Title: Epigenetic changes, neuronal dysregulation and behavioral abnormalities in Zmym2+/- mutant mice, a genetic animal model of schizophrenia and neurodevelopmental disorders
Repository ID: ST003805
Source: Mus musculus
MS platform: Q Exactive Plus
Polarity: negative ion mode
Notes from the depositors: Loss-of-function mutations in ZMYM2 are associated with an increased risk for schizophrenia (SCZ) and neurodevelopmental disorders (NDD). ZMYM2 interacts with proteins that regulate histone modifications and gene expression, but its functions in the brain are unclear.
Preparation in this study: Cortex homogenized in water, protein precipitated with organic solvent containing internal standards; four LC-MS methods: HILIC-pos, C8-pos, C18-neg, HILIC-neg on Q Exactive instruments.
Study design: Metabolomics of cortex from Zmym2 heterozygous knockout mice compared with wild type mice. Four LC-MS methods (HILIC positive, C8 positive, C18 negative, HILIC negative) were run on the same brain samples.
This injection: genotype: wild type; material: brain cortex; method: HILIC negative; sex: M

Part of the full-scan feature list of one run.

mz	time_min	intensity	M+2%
76.970	10.64	1.4e6	-
175.955	10.64	1.1e5	-
78.959	10.65	2.0e5	-
122.976	10.66	4.6e5	-
96.977	10.67	1.6e5	-
121.030	10.67	1.2e5	-
94.981	10.68	1.4e6	-
96.960	10.68	2.8e5	-
78.959	10.68	2.0e5	-
96.970	10.69	1.8e5	-
122.976	10.69	5.0e5	-
96.977	10.70	1.4e5	-
130.087	10.70	1.4e5	-
76.970	10.72	1.5e6	-
136.937	10.72	2.5e5	-
73.030	10.72	2.7e5	-
78.959	10.74	2.2e5	-
122.976	10.75	4.6e5	-
78.959	10.77	2.0e5	-
122.976	10.78	4.4e5	-
122.976	10.79	4.6e5	-
172.991	10.79	3.6e5	-
96.960	10.79	3.0e5	-
73.030	10.80	2.1e5	-
89.024	10.80	1.2e6	-
96.970	10.85	1.6e5	-
121.030	10.85	1.3e5	-
78.959	10.86	2.0e5	-
73.030	10.87	2.3e5	-
76.970	10.87	1.4e6	-
96.977	10.89	1.2e5	-
96.960	10.90	3.0e5	-
130.087	10.90	1.5e5	-
73.030	10.92	2.4e5	-
96.960	10.93	3.2e5	-
122.976	10.93	4.7e5	-
94.981	10.95	1.5e6	-
96.960	10.96	2.7e5	-
121.030	10.96	1.1e5	-
76.970	10.97	1.3e6	-
122.976	10.97	4.2e5	-
78.959	10.97	2.1e5	-
94.981	10.97	1.4e6	-
535.085	10.99	1.8e5	-
175.955	10.99	1.2e5	-
94.981	10.99	1.5e6	-
76.970	10.99	1.4e6	-
130.087	11.01	1.3e5	-
96.960	11.02	3.1e5	-
76.970	11.02	1.3e6	-
122.976	11.05	4.8e5	-
172.991	11.05	3.2e5	-
76.970	11.06	1.3e6	-
78.959	11.08	1.9e5	-
96.960	11.08	3.2e5	-
88.988	11.08	3.1e5	-
94.981	11.09	1.4e6	-
136.937	11.10	2.8e5	-
122.976	11.10	4.6e5	-
73.030	11.11	2.3e5	-
78.959	11.11	1.8e5	-
76.970	11.12	1.3e6	-
94.981	11.13	1.4e6	-
122.976	11.13	4.4e5	-
76.970	11.14	1.2e6	-
122.976	11.16	3.9e5	-
76.970	11.16	1.4e6	-
136.937	11.18	2.3e5	-
122.976	11.18	4.1e5	-
130.087	11.19	1.5e5	-
121.030	11.19	1.2e5	-
78.959	11.21	2.0e5	-
96.970	11.21	1.5e5	-
76.970	11.23	1.4e6	-
505.989	11.24	2.1e5	-
136.937	11.24	2.1e5	-
78.959	11.25	2.0e5	-
96.960	11.26	3.2e5	-
172.951	11.27	1.8e5	-
136.937	11.30	2.4e5	-
96.960	11.31	3.2e5	-
122.976	11.33	4.5e5	-
172.950	11.33	1.8e5	-
140.986	11.35	2.7e5	-
136.937	11.35	2.4e5	-
73.030	11.37	2.1e5	-
338.896	11.37	1.7e5	-
122.976	11.38	4.2e5	-
94.981	11.38	1.3e6	-
96.960	11.38	3.1e5	-
130.087	11.39	1.5e5	-
136.937	11.40	2.5e5	-
122.976	11.41	3.8e5	-
76.970	11.42	1.4e6	-
154.942	11.43	1.6e5	-
73.029	11.44	1.9e5	-
78.959	11.45	1.7e5	-
94.981	11.45	1.5e6	-
96.960	11.46	2.9e5	-
78.959	11.46	1.7e5	-
76.970	11.48	1.3e6	-
89.024	11.48	1.1e6	-
130.087	11.48	1.5e5	-
96.970	11.50	1.2e5	-
94.981	11.51	1.4e6	-
73.029	11.51	2.3e5	-
122.976	11.52	3.7e5	-
136.937	11.52	2.5e5	-
96.960	11.53	3.4e5	-
76.970	11.54	1.2e6	-
73.030	11.54	1.9e5	-
258.921	11.56	3.8e5	-
136.937	11.56	2.4e5	-
122.976	11.57	3.7e5	-
96.960	11.59	3.0e5	-
73.030	11.62	2.2e5	-
78.959	11.64	1.4e5	-
96.960	11.65	3.0e5	-
136.937	11.65	2.5e5	-
96.970	11.65	1.4e5	-
122.976	11.66	3.5e5	-
73.029	11.69	2.0e5	-
122.976	11.69	3.9e5	-
397.865	11.69	1.3e5	-
78.959	11.69	1.6e5	-
130.087	11.70	1.3e5	-
76.970	11.71	1.4e6	-
73.029	11.72	1.8e5	-
154.941	11.72	1.7e5	-
89.024	11.73	9.8e5	-
73.029	11.73	2.0e5	-
96.960	11.74	3.4e5	-
76.970	11.74	1.3e6	-
76.970	11.76	1.4e6	-
172.991	11.77	3.6e5	-
136.937	11.77	2.7e5	-
154.942	11.77	1.4e5	-
73.029	11.78	1.9e5	-
154.941	11.80	1.4e5	-
89.024	11.81	1.0e6	-
73.029	11.82	2.0e5	-
96.970	11.82	1.2e5	-
116.929	11.84	1.3e5	-
122.976	11.85	3.4e5	-
96.970	11.85	1.4e5	-
89.024	11.85	1.1e6	-
136.937	11.85	2.3e5	-
198.955	11.85	1.6e5	-
154.941	11.88	1.5e5	-
122.976	11.88	3.5e5	-
96.960	11.89	3.3e5	-
136.937	11.91	2.7e5	-
395.870	11.91	1.2e5	-
122.976	11.91	3.8e5	-
94.981	11.92	1.4e6	-
73.030	11.94	1.9e5	-
130.087	11.98	1.3e5	-
76.970	12.00	1.2e6	-
122.976	12.00	3.6e5	-
335.903	12.00	2.7e5	-
534.809	12.00	1.1e5	-
336.899	12.01	1.0e6	-
396.866	12.01	4.2e5	-
474.843	12.01	2.1e5	-
154.954	12.01	1.4e5	-
96.960	12.01	3.2e5	-
94.981	12.02	1.3e6	-
76.970	12.02	1.3e6	-
136.937	12.02	2.8e5	-
89.024	12.04	1.0e6	-
140.986	12.05	2.9e5	-
172.950	12.05	1.9e5	-
88.988	12.05	4.0e5	-
73.029	12.05	2.1e5	-
96.970	12.06	1.4e5	-
96.960	12.07	3.4e5	-
130.087	12.08	1.4e5	-
76.970	12.10	1.4e6	-
96.960	12.11	3.1e5	-
122.976	12.12	3.5e5	-
509.813	12.12	1.4e5	-
73.030	12.12	2.0e5	-
521.984	12.13	1.1e5	-
94.981	12.16	1.4e6	-
96.960	12.16	3.1e5	-
78.959	12.18	1.3e5	-
154.941	12.19	1.6e5	-
122.976	12.22	3.6e5	-
96.960	12.22	3.0e5	-
73.030	12.22	2.0e5	-
154.941	12.23	1.6e5	-
154.954	12.24	1.4e5	-
130.087	12.26	1.3e5	-
172.951	12.27	1.7e5	-
73.030	12.28	2.0e5	-
94.981	12.29	1.4e6	-
76.970	12.29	1.3e6	-
78.959	12.29	1.4e5	-
89.024	12.30	1.0e6	-
172.950	12.31	1.8e5	-
